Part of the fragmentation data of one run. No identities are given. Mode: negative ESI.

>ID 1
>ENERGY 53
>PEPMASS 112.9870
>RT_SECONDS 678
m/z,rel_int %
68.9958,100
112.9871,3

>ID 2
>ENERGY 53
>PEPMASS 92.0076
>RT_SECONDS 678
m/z,rel_int %
69.0110,96
72.0135,100

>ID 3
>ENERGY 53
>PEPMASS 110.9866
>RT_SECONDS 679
m/z,rel_int %
78.9595,100

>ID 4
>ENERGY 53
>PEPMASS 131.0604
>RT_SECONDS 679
m/z,rel_int %
83.8700,4
86.9406,4
88.0410,56
89.0444,100
91.9911,9

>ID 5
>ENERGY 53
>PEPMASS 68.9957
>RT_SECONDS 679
m/z,rel_int %
55.2315,100
58.4899,99

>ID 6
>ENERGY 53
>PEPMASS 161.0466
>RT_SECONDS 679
m/z,rel_int %
56.0269,49
73.0300,83
91.9925,100
124.0461,72

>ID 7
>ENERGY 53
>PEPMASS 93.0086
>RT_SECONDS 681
m/z,rel_int %
51.5753,52
58.3854,55
64.0067,65
93.0104,100

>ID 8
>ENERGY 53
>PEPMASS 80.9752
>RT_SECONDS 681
m/z,rel_int %
53.0296,83
57.0431,100
63.2084,96
67.5281,92
75.4819,97
79.3008,85

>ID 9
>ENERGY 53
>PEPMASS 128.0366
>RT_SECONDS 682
m/z,rel_int %
58.4642,28
78.7329,31
100.3228,39
109.9346,32
116.2518,32
116.2866,31
117.4758,32
128.0370,100

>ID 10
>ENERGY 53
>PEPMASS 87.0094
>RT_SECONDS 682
m/z,rel_int %
70.9805,60
79.0009,66
87.0096,100

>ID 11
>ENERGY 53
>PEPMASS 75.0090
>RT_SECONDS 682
m/z,rel_int %
75.0090,100

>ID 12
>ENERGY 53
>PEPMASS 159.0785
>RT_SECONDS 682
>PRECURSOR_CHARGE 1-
m/z,rel_int %
58.9966,29
68.9961,34
83.8751,30
88.0414,66
115.0896,61
157.1474,34
159.0792,100

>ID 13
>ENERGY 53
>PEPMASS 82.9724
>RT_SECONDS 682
m/z,rel_int %
58.2677,100
59.8569,95
63.8077,98

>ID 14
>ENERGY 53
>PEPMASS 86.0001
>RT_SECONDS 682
m/z,rel_int %
54.4661,12
59.6737,11
71.1656,13
71.6029,12
86.0003,100

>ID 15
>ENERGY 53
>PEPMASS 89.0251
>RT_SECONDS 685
m/z,rel_int %
50.9681,3
58.8665,3
62.1338,3
75.2881,3
77.6380,3
89.0251,100

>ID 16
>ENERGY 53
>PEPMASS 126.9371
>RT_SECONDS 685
m/z,rel_int %
56.7463,6
61.3899,7
62.7424,7
64.1998,8
71.0420,8
71.5320,7
80.4624,8
80.5899,7
81.6495,8
82.9466,100

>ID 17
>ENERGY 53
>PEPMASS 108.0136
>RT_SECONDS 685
m/z,rel_int %
61.9883,6
63.9624,100
64.9703,6

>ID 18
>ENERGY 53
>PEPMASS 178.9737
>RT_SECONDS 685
m/z,rel_int %
59.0137,3
78.9593,100
84.9657,4
84.9913,17
91.9900,4
100.8666,5
110.9866,8

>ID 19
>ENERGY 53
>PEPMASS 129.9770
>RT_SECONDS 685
m/z,rel_int %
61.9883,67
87.0793,3
88.0410,100
89.9342,3
91.9923,3

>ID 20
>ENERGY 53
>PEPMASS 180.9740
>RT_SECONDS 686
m/z,rel_int %
73.3477,38
79.7312,36
91.9911,100
96.2440,44
102.1851,44
105.3210,45
112.1737,40
115.2999,43
175.5390,48

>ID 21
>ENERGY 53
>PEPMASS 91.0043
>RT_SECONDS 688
m/z,rel_int %
51.1479,64
51.2556,72
54.9359,65
55.6335,65
57.8058,67
58.2876,61
69.2165,79
71.2270,100
80.6179,75
83.3501,74

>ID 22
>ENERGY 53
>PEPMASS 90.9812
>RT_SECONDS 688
m/z,rel_int %
51.7574,84
84.9463,100
86.6974,91
87.6132,95

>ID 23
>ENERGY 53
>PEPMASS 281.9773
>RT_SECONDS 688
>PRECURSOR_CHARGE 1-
m/z,rel_int %
63.9623,100
64.9702,6
78.0750,7
91.9913,12
108.0139,15
131.9529,6
148.8256,6
180.1755,7
183.8181,6
183.8339,7
189.8720,7
196.1862,8
237.3004,7
238.1046,8

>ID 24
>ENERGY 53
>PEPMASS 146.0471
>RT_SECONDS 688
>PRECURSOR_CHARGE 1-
m/z,rel_int %
61.9884,100
103.0605,6
129.0403,5

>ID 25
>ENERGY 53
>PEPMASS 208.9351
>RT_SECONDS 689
m/z,rel_int %
55.9931,22
61.9884,100
88.9708,25
91.9884,25
91.9932,23
96.0178,23
131.0641,35
191.8623,22

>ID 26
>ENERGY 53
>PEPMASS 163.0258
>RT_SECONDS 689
m/z,rel_int %
53.3337,53
56.1849,61
62.6224,62
67.4942,55
70.8446,55
91.9912,100
96.4744,67
106.5487,60
110.0606,62
126.8465,63

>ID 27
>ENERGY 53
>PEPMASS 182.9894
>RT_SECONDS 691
m/z,rel_int %
68.9958,100
112.9871,28

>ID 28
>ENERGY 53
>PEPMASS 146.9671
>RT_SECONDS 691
m/z,rel_int %
61.9884,95
74.9632,5
102.0572,25
103.0542,13
103.0606,100
129.0405,47

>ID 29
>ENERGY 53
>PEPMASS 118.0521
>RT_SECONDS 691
m/z,rel_int %
72.0093,40
74.0250,100
91.9910,14
118.0526,35

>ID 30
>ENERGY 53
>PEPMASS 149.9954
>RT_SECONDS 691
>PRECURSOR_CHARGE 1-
m/z,rel_int %
55.5588,67
91.9935,96
131.1841,83
142.2201,78
149.9958,100

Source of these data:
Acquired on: Thermo Q Exactive Orbitrap
Run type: pooled QC
This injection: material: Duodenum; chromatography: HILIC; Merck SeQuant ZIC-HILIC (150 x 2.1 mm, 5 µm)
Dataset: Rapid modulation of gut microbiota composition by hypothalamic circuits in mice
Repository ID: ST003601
